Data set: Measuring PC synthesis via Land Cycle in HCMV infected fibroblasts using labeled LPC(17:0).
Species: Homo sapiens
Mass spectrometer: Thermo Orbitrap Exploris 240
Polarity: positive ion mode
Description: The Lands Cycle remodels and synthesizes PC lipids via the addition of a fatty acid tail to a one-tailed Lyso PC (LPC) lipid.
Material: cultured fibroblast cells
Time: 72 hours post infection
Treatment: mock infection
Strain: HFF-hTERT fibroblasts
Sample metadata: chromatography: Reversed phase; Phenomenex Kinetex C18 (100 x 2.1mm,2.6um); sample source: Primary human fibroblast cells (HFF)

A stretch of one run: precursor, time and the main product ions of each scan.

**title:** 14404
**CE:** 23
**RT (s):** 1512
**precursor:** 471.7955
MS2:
    339.919;1.00
    226.051;1.00
    271.246;0.93
    114.063;0.93
    94.875;0.92
    334.355;0.90
    204.992;0.86
    122.159;0.81
    147.854;0.81
    140.131;0.79

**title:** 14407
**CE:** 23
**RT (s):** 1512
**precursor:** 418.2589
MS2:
    217.176;1.00
    229.272;0.93
    299.752;0.91
    63.065;0.90
    413.925;0.86
    141.912;0.80
    297.859;0.74
    265.124;0.73

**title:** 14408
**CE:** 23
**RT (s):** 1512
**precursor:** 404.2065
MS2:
    316.242;1.00
    117.046;0.97
    105.062;0.90
    273.975;0.84
    58.027;0.83
    128.899;0.79
    66.929;0.77

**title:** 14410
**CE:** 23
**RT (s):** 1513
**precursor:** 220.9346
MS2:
    90.977;1.00
    100.110;0.17
    52.054;0.16

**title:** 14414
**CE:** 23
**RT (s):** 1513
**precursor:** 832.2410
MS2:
    355.070;1.00
    299.062;0.25
    239.095;0.19
    221.084;0.18
    429.089;0.14
    415.038;0.13
    281.052;0.11
    503.108;0.08
    98.938;0.08
    114.865;0.08

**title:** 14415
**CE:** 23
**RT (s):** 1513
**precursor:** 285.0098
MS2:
    228.291;1.00
    72.965;0.96
    195.071;0.95
    201.068;0.94
    197.046;0.86

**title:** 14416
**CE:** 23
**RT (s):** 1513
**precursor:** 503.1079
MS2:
    299.062;1.00
    415.036;0.87
    281.052;0.51
    359.029;0.37
    263.260;0.29
    474.271;0.29
    472.393;0.28
    84.058;0.27
    94.908;0.25
    57.934;0.23

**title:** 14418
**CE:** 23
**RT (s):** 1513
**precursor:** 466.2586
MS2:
    201.112;1.00
    242.961;0.95
    80.073;0.87
    203.071;0.81

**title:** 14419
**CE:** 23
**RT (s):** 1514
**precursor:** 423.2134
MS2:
    423.214;1.00
    159.945;0.10
    164.173;0.08
    369.164;0.08
    80.888;0.08
    418.395;0.07
    175.021;0.07

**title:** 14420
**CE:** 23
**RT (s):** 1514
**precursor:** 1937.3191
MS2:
    1668.099;1.00
    836.820;0.91
    357.682;0.85
    226.014;0.85
    519.676;0.84
    455.486;0.82

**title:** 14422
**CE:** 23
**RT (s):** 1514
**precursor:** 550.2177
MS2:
    64.981;1.00
    446.399;0.99
    534.743;0.93
    385.690;0.88
    184.877;0.87
    465.258;0.84

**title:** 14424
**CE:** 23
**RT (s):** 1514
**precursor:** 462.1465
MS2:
    126.129;1.00
    345.168;1.00
    185.779;0.93
    202.952;0.90
    204.850;0.87
